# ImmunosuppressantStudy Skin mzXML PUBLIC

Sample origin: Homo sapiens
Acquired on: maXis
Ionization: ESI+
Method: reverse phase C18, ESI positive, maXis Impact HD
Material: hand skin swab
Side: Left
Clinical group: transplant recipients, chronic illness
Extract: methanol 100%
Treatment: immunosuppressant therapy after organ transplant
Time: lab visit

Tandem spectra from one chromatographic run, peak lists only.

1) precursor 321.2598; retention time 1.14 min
- 49.9467 (8)
- 124.0401 (100)
- 125.0399 (20)
- 139.9965 (8)
- 143.1122 (11)
- 240.1061 (8)
- 321.2610 (7)

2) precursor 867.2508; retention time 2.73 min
- 108.0435 (6)
- 156.0106 (63)
- 157.0150 (8)
- 219.1029 (8)
- 249.1140 (30)
- 250.1171 (13)
- 285.0203 (100)
- 286.0240 (24)
- 287.0169 (37)
- 288.0269 (5)
- 429.1420 (5)
- 536.0856 (6)
- 577.1918 (5)
- 605.2212 (15)

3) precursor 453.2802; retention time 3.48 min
- 93.0744 (8)
- 109.1018 (7)
- 120.0772 (7)
- 149.9776 (7)
- 181.0818 (8)
- 184.0732 (9)
- 203.0148 (9)
- 237.1408 (7)
- 314.0795 (7)
- 365.1852 (8)
- 391.1388 (7)
- 435.2330 (7)
- 451.2653 (60)
- 453.2822 (100)

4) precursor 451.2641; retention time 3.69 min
- 163.1114 (10)
- 193.1166 (10)
- 204.1059 (12)
- 217.0479 (9)
- 231.1409 (13)
- 233.0797 (10)
- 262.0444 (10)
- 267.1259 (10)
- 273.1006 (10)
- 433.2506 (16)
- 434.2217 (10)
- 449.2107 (23)
- 449.2464 (37)
- 451.2655 (100)

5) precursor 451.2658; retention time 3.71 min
- 97.0655 (10)
- 122.1064 (10)
- 133.0836 (11)
- 217.0687 (10)
- 249.1070 (11)
- 251.1218 (11)
- 259.0966 (11)
- 335.1502 (10)
- 335.1798 (17)
- 379.2076 (17)
- 391.2073 (18)
- 433.2602 (16)
- 449.2508 (30)
- 451.2657 (100)

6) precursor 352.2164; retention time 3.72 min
- 91.0558 (9)
- 109.0643 (9)
- 109.0955 (9)
- 133.0974 (9)
- 163.0750 (11)
- 165.0893 (10)
- 197.1334 (13)
- 207.0554 (9)
- 233.1586 (9)
- 263.1609 (9)
- 333.2042 (40)
- 334.2051 (11)
- 350.2182 (9)
- 352.2176 (100)

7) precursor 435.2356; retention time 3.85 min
- 172.0935 (19)
- 175.0251 (18)
- 182.0523 (18)
- 190.0651 (19)
- 203.0676 (21)
- 208.0653 (24)
- 229.1159 (27)
- 233.0857 (19)
- 241.0780 (19)
- 318.1867 (19)
- 335.1837 (26)
- 400.7447 (19)
- 433.2163 (19)
- 435.2376 (100)

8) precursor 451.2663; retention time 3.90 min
- 135.0784 (15)
- 153.0935 (10)
- 197.1112 (9)
- 239.0677 (10)
- 245.1159 (9)
- 251.1230 (13)
- 335.1847 (11)
- 377.2328 (14)
- 391.1674 (10)
- 393.2170 (10)
- 435.2614 (12)
- 449.1671 (11)
- 449.2497 (43)
- 451.2674 (100)

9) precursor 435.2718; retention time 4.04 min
- 111.0785 (13)
- 219.1007 (13)
- 227.1264 (15)
- 231.1211 (10)
- 251.1245 (12)
- 263.0816 (12)
- 287.1274 (10)
- 319.1490 (19)
- 375.1732 (10)
- 377.1893 (10)
- 391.2028 (10)
- 419.2727 (11)
- 433.2190 (12)
- 435.2700 (100)

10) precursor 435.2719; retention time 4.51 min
- 99.0542 (6)
- 122.0735 (4)
- 125.0954 (4)
- 145.1061 (5)
- 159.1179 (4)
- 195.0971 (5)
- 245.1447 (9)
- 255.1403 (5)
- 317.1966 (4)
- 374.2796 (5)
- 387.9090 (5)
- 417.2595 (10)
- 433.2542 (20)
- 435.2697 (100)

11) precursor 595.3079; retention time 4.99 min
- 127.0766 (10)
- 142.9351 (9)
- 191.1097 (10)
- 209.0802 (26)
- 211.0922 (10)
- 213.1151 (10)
- 228.1277 (10)
- 249.1125 (14)
- 377.1912 (10)
- 379.2272 (9)
- 407.2066 (16)
- 409.2222 (24)
- 593.3393 (11)
- 595.3075 (100)

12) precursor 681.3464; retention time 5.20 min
- 184.0705 (10)
- 207.1029 (9)
- 211.0912 (9)
- 267.1219 (19)
- 353.1336 (80)
- 354.1407 (16)
- 355.1369 (13)
- 389.2947 (10)
- 397.2188 (9)
- 437.2107 (12)
- 493.2411 (23)
- 679.3461 (17)
- 679.3818 (11)
- 681.3471 (100)

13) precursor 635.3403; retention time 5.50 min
- 135.0807 (13)
- 145.1062 (14)
- 173.1335 (11)
- 189.1147 (14)
- 211.0950 (10)
- 227.1270 (20)
- 228.1354 (10)
- 249.1092 (24)
- 401.2994 (10)
- 405.2345 (11)
- 409.2201 (28)
- 447.2371 (14)
- 633.3593 (27)
- 635.3401 (100)

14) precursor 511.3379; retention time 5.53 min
- 97.0602 (8)
- 137.1297 (8)
- 155.1057 (8)
- 165.0826 (8)
- 181.1238 (8)
- 211.0519 (8)
- 221.1807 (8)
- 290.1770 (9)
- 321.0349 (8)
- 459.2978 (9)
- 467.2632 (9)
- 493.2613 (10)
- 509.3219 (8)
- 511.3363 (100)

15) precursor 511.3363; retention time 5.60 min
- 129.0734 (8)
- 147.1161 (11)
- 165.1032 (8)
- 174.0676 (8)
- 192.9922 (9)
- 228.0151 (10)
- 323.1331 (8)
- 339.1568 (11)
- 349.1620 (9)
- 449.2179 (8)
- 467.3286 (9)
- 509.3066 (8)
- 509.3352 (11)
- 511.3390 (100)

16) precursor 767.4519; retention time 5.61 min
- 189.1064 (18)
- 211.0886 (12)
- 227.1312 (17)
- 245.1422 (15)
- 290.1861 (14)
- 351.2106 (13)
- 353.2352 (14)
- 437.2153 (20)
- 547.2747 (12)
- 579.3459 (20)
- 764.4554 (12)
- 765.3825 (17)
- 765.4323 (18)
- 767.4525 (100)

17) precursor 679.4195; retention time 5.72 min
- 184.0740 (19)
- 191.1055 (10)
- 209.1468 (7)
- 215.0349 (9)
- 228.1142 (7)
- 234.1175 (8)
- 263.2417 (9)
- 333.1694 (9)
- 367.2049 (8)
- 398.2198 (7)
- 494.3012 (7)
- 677.3510 (14)
- 677.3931 (19)
- 679.4161 (100)

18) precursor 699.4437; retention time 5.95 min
- 209.0950 (10)
- 213.1136 (8)
- 271.1699 (8)
- 351.1843 (10)
- 381.1692 (9)
- 383.1671 (8)
- 393.2679 (8)
- 477.2501 (9)
- 509.3325 (8)
- 511.3464 (8)
- 681.4404 (9)
- 696.4151 (9)
- 697.4113 (10)
- 699.4428 (100)

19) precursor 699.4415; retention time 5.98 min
- 109.0956 (11)
- 148.9867 (14)
- 189.1209 (12)
- 205.1201 (11)
- 207.1001 (8)
- 227.1250 (14)
- 319.1076 (8)
- 367.2749 (9)
- 371.1654 (8)
- 415.2556 (8)
- 441.2299 (8)
- 467.2664 (10)
- 697.4198 (18)
- 699.4420 (100)

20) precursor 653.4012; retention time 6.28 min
- 121.1027 (16)
- 133.1020 (11)
- 151.1106 (17)
- 184.0695 (12)
- 227.1313 (14)
- 245.1478 (10)
- 299.1729 (13)
- 429.2544 (10)
- 467.3071 (11)
- 468.3127 (12)
- 650.4164 (12)
- 651.3842 (22)
- 651.3935 (16)
- 653.4014 (100)

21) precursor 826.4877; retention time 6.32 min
- 97.1022 (9)
- 99.0442 (11)
- 123.1185 (9)
- 125.0972 (9)
- 171.1031 (13)
- 189.1102 (35)
- 227.1282 (98)
- 245.1379 (61)
- 269.1364 (10)
- 295.1289 (10)
- 313.2739 (100)
- 314.2749 (23)
- 483.3658 (30)
- 823.4431 (9)

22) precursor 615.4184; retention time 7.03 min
- 89.0572 (13)
- 117.0911 (17)
- 133.0866 (20)
- 140.0814 (11)
- 161.1311 (11)
- 217.0155 (11)
- 231.1409 (15)
- 236.1482 (12)
- 283.2595 (12)
- 309.2804 (11)
- 311.2924 (21)
- 379.2851 (12)
- 553.3495 (11)
- 615.4211 (100)

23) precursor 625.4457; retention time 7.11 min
- 89.0597 (14)
- 157.0987 (20)
- 199.1462 (16)
- 223.1416 (18)
- 229.1578 (15)
- 311.2932 (19)
- 393.3121 (16)
- 415.9810 (23)
- 419.3290 (18)
- 437.3423 (38)
- 540.0093 (19)
- 558.0164 (19)
- 622.0309 (100)
- 623.0322 (55)

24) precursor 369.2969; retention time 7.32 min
- 95.0865 (12)
- 97.0997 (7)
- 101.0661 (6)
- 203.1485 (7)
- 219.1699 (5)
- 244.1313 (6)
- 324.3247 (30)
- 325.3265 (6)
- 349.2014 (6)
- 369.2962 (100)

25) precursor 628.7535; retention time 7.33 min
- 89.0596 (31)
- 117.0913 (15)
- 124.0821 (20)
- 133.0846 (100)
- 177.1119 (54)
- 178.1120 (16)
- 221.1363 (30)
- 325.2677 (21)
- 333.1866 (30)
- 375.1934 (18)
- 421.2346 (19)
- 463.2542 (16)
- 569.3090 (16)
- 613.3415 (16)

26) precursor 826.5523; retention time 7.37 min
- 117.0911 (24)
- 133.0853 (100)
- 134.0882 (19)
- 166.0913 (39)
- 177.1120 (93)
- 210.1162 (26)
- 221.1381 (18)
- 254.1410 (19)
- 283.1728 (35)
- 313.3116 (21)
- 377.2141 (31)
- 421.2390 (21)
- 701.3975 (17)
- 824.5463 (42)

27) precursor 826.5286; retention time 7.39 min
- 89.0600 (15)
- 133.0848 (30)
- 144.0771 (10)
- 166.0902 (9)
- 177.1116 (30)
- 221.1373 (13)
- 283.1750 (15)
- 333.1880 (12)
- 377.2155 (22)
- 499.3629 (7)
- 551.3049 (7)
- 824.0487 (12)
- 824.5521 (11)
- 826.5255 (100)

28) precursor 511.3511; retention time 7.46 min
- 87.0466 (21)
- 89.0593 (24)
- 133.0862 (100)
- 144.0757 (13)
- 175.0963 (14)
- 177.1134 (42)
- 221.1402 (17)
- 283.1765 (15)
- 333.1891 (29)
- 375.2021 (18)
- 377.2138 (24)
- 421.2390 (23)
- 437.2372 (18)
- 485.3483 (15)

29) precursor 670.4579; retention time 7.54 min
- 87.0453 (22)
- 89.0594 (71)
- 90.0639 (19)
- 117.0901 (38)
- 123.0803 (19)
- 133.0844 (100)
- 177.1114 (58)
- 184.0742 (38)
- 221.1377 (44)
- 239.1503 (35)
- 283.1779 (35)
- 333.1848 (41)
- 377.2116 (40)
- 421.2467 (29)

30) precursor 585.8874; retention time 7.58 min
- 89.0600 (2)
- 133.0853 (3)
- 584.3805 (100)
- 585.8851 (6)

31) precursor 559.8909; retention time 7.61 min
- 89.0596 (43)
- 117.0899 (9)
- 124.0800 (10)
- 131.0703 (8)
- 133.0859 (100)
- 177.1117 (55)
- 221.1370 (14)
- 283.1749 (13)
- 289.1626 (9)
- 333.1874 (22)
- 377.2150 (27)
- 421.2411 (16)
- 471.3282 (9)
- 525.2881 (9)

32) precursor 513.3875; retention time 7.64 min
- 87.0429 (8)
- 89.0598 (53)
- 102.0664 (10)
- 133.0856 (100)
- 177.1120 (47)
- 221.1362 (16)
- 283.1749 (11)
- 289.1591 (7)
- 333.1884 (23)
- 375.1961 (7)
- 377.2153 (31)
- 419.2248 (8)
- 421.2391 (12)
- 481.2632 (13)

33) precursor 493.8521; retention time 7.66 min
- 89.0601 (75)
- 133.0857 (100)
- 177.1118 (72)
- 221.1401 (25)
- 283.1777 (18)
- 289.1615 (20)
- 333.1880 (43)
- 377.2140 (52)
- 378.2173 (19)
- 421.2379 (29)
- 437.2368 (19)
- 463.2517 (17)
- 481.2610 (33)
- 485.3463 (13)

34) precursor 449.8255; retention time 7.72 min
- 89.0613 (85)
- 97.1077 (46)
- 121.0999 (86)
- 123.1142 (66)
- 133.0898 (59)
- 177.1133 (65)
- 206.1710 (47)
- 217.1653 (51)
- 331.1784 (61)
- 347.1765 (47)
- 377.2122 (66)
- 393.2077 (100)
- 437.2356 (85)
- 447.3066 (58)

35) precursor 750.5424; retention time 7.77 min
- 311.2938 (1)
- 747.4702 (2)
- 748.5292 (1)
- 750.5425 (100)

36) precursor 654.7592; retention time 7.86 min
- 89.0590 (45)
- 133.0846 (83)
- 177.1116 (100)
- 178.1164 (25)
- 199.0930 (23)
- 221.1377 (30)
- 283.1749 (24)
- 309.1883 (22)
- 333.1920 (24)
- 375.1949 (20)
- 377.2117 (34)
- 421.2395 (24)
- 463.2421 (19)
- 639.3566 (20)

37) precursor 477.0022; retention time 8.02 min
- 80.0555 (39)
- 87.0466 (69)
- 89.0588 (100)
- 90.0650 (52)
- 107.0770 (39)
- 131.0697 (39)
- 133.0888 (53)
- 134.0872 (38)
- 153.0540 (35)
- 177.1096 (95)
- 196.0919 (40)
- 377.2102 (66)
- 391.1922 (36)
- 455.3390 (59)

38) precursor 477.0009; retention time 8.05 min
- 89.0598 (79)
- 90.0628 (54)
- 109.1020 (39)
- 133.0857 (100)
- 138.0990 (38)
- 177.1085 (49)
- 189.0900 (38)
- 283.1781 (52)
- 333.1946 (49)
- 377.2069 (54)
- 393.2057 (55)
- 413.2867 (56)
- 429.2762 (40)
- 441.3208 (47)

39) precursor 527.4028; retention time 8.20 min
- 89.0596 (45)
- 117.0922 (8)
- 133.0855 (100)
- 134.0883 (6)
- 177.1119 (53)
- 221.1379 (14)
- 283.1746 (8)
- 289.1607 (7)
- 333.1870 (15)
- 377.2152 (23)
- 421.2391 (15)
- 481.2615 (12)
- 513.3763 (7)
- 525.2866 (26)

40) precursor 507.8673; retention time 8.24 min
- 87.0456 (9)
- 89.0597 (58)
- 131.0698 (10)
- 133.0860 (100)
- 177.1115 (55)
- 221.1364 (14)
- 283.1739 (13)
- 289.1616 (10)
- 333.1878 (19)
- 375.1963 (10)
- 377.2142 (28)
- 419.2249 (12)
- 421.2404 (18)
- 481.2596 (40)

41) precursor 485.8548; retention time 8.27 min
- 89.0591 (50)
- 101.0581 (26)
- 113.0587 (30)
- 133.0853 (100)
- 177.1115 (52)
- 193.1212 (49)
- 221.1383 (24)
- 233.1144 (85)
- 320.2571 (26)
- 333.1866 (24)
- 377.2159 (46)
- 421.2424 (31)
- 437.2327 (36)
- 481.2618 (42)

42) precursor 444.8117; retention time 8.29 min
- 89.0552 (46)
- 109.0976 (56)
- 111.0795 (46)
- 123.0788 (66)
- 124.0406 (90)
- 131.0791 (54)
- 191.1032 (100)
- 239.1449 (44)
- 258.1166 (73)
- 320.2539 (58)
- 333.2775 (59)
- 349.1904 (56)
- 393.2073 (68)
- 437.2298 (37)

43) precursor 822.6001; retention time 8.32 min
- 133.0843 (1)
- 822.5995 (100)

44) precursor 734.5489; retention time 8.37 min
- 249.1107 (3)
- 475.2301 (1)
- 543.3638 (2)
- 731.4703 (10)
- 732.4749 (8)
- 734.5482 (100)

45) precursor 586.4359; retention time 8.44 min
- 117.0874 (46)
- 135.0809 (48)
- 153.0893 (43)
- 163.1104 (47)
- 167.1075 (54)
- 183.1016 (100)
- 233.1565 (43)
- 263.1601 (43)
- 275.1639 (94)
- 276.1558 (53)
- 293.1712 (77)
- 307.1860 (60)
- 331.1555 (55)
- 333.1645 (87)

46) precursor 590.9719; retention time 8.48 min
- 117.0890 (24)
- 118.0953 (19)
- 195.0980 (17)
- 223.1002 (13)
- 227.2013 (48)
- 228.2083 (14)
- 235.1354 (15)
- 255.1556 (22)
- 307.1861 (17)
- 333.1649 (15)
- 429.2877 (14)
- 501.3438 (16)
- 563.3805 (20)
- 589.4084 (100)

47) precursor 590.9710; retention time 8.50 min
- 85.0986 (16)
- 117.0901 (14)
- 123.0412 (11)
- 167.1049 (13)
- 307.1860 (15)
- 331.1483 (13)
- 333.1660 (14)
- 335.1823 (26)
- 336.1803 (12)
- 563.3693 (13)
- 564.3779 (15)
- 583.4949 (12)
- 588.5658 (12)
- 589.4089 (100)

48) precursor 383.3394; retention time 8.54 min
- 109.1013 (5)
- 113.0581 (6)
- 123.0789 (10)
- 211.1070 (7)
- 223.0950 (5)
- 251.1323 (5)
- 255.1165 (6)
- 257.0685 (5)
- 261.1363 (8)
- 296.3347 (5)
- 308.0630 (6)
- 381.1841 (6)
- 381.2838 (10)
- 381.3323 (100)

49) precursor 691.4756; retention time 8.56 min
- 125.0938 (13)
- 209.0765 (17)
- 209.1138 (15)
- 223.0890 (13)
- 227.1263 (14)
- 277.2160 (12)
- 361.2299 (13)
- 395.3689 (20)
- 433.2218 (18)
- 435.2343 (15)
- 505.3562 (17)
- 688.4907 (13)
- 689.4600 (68)
- 691.4725 (100)

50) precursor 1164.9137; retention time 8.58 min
- 117.0890 (5)
- 125.1311 (4)
- 127.1452 (2)
- 155.1771 (2)
- 253.2904 (2)
- 254.2920 (2)
- 311.3296 (2)
- 312.3328 (3)
- 369.3757 (4)
- 370.3763 (2)
- 1159.9513 (2)
- 1160.9613 (4)
- 1161.8271 (2)
- 1164.9122 (100)

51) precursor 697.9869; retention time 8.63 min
- 89.0574 (80)
- 97.1023 (52)
- 133.0843 (100)
- 151.0754 (47)
- 175.0952 (45)
- 177.1153 (82)
- 189.1100 (42)
- 262.2508 (44)
- 283.1842 (57)
- 385.2280 (73)
- 417.2244 (71)
- 471.3428 (50)
- 694.5041 (43)
- 695.5009 (69)

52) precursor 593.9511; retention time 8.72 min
- 101.0708 (6)
- 149.0965 (4)
- 163.1111 (5)
- 167.1067 (6)
- 183.1022 (6)
- 195.0991 (5)
- 213.1113 (5)
- 487.3247 (4)
- 489.3382 (4)
- 563.3710 (5)
- 590.9003 (5)
- 591.4186 (8)
- 591.9044 (5)
- 593.9496 (100)

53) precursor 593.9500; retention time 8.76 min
- 165.0898 (4)
- 183.0989 (3)
- 215.1420 (4)
- 307.1850 (9)
- 315.1575 (4)
- 429.2854 (4)
- 431.2957 (4)
- 432.3032 (3)
- 447.2842 (4)
- 505.3354 (5)
- 563.3801 (6)
- 564.3779 (4)
- 591.4257 (8)
- 593.9497 (100)

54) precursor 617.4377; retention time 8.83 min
- 183.1016 (6)
- 307.1891 (7)
- 313.2680 (7)
- 317.1739 (6)
- 331.1523 (12)
- 333.1661 (81)
- 334.1722 (12)
- 335.1841 (7)
- 361.1983 (16)
- 363.2113 (19)
- 409.3470 (9)
- 479.3747 (13)
- 615.4247 (22)
- 617.4385 (100)

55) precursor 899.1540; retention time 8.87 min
- 115.1129 (22)
- 117.0893 (32)
- 173.1534 (100)
- 174.1567 (12)
- 175.1342 (21)
- 176.1382 (13)
- 231.1960 (43)
- 232.1982 (17)
- 233.1747 (21)
- 283.2688 (14)
- 289.2375 (14)
- 371.2359 (18)
- 545.3682 (13)
- 899.1555 (17)

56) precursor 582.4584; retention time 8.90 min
- 135.1164 (4)
- 151.0718 (6)
- 181.0863 (4)
- 183.1019 (4)
- 195.1024 (4)
- 197.0799 (3)
- 295.1907 (4)
- 301.1399 (12)
- 327.1966 (5)
- 397.3464 (18)
- 411.3610 (100)
- 412.3669 (20)
- 429.2798 (3)
- 580.4345 (4)

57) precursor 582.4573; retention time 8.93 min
- 81.0688 (5)
- 95.0865 (5)
- 123.1164 (5)
- 141.0897 (6)
- 147.0798 (5)
- 149.0936 (8)
- 179.1087 (6)
- 255.2261 (7)
- 301.1691 (6)
- 329.2132 (6)
- 397.3679 (5)
- 411.3615 (100)
- 412.3606 (23)
- 432.3090 (5)

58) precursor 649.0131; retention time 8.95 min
- 117.0910 (27)
- 153.0908 (26)
- 183.2109 (28)
- 195.1005 (25)
- 209.1169 (41)
- 343.2235 (26)
- 361.2348 (52)
- 362.1983 (48)
- 363.2092 (27)
- 389.2288 (28)
- 645.4669 (53)
- 646.4677 (83)
- 647.3951 (26)
- 647.4809 (100)

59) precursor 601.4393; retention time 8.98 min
- 173.1520 (2)
- 315.1550 (4)
- 317.1705 (100)
- 318.1740 (18)
- 319.1798 (5)
- 345.2037 (3)
- 347.2160 (3)
- 397.3637 (3)
- 599.4222 (3)
- 601.4417 (24)

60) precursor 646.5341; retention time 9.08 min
- 125.0949 (38)
- 127.1109 (32)
- 227.1292 (56)
- 233.0744 (59)
- 311.3306 (31)
- 333.1659 (86)
- 371.2393 (44)
- 389.2298 (100)
- 390.2278 (32)
- 391.2108 (37)
- 439.3751 (55)
- 505.3514 (42)
- 643.4269 (73)
- 644.4347 (91)
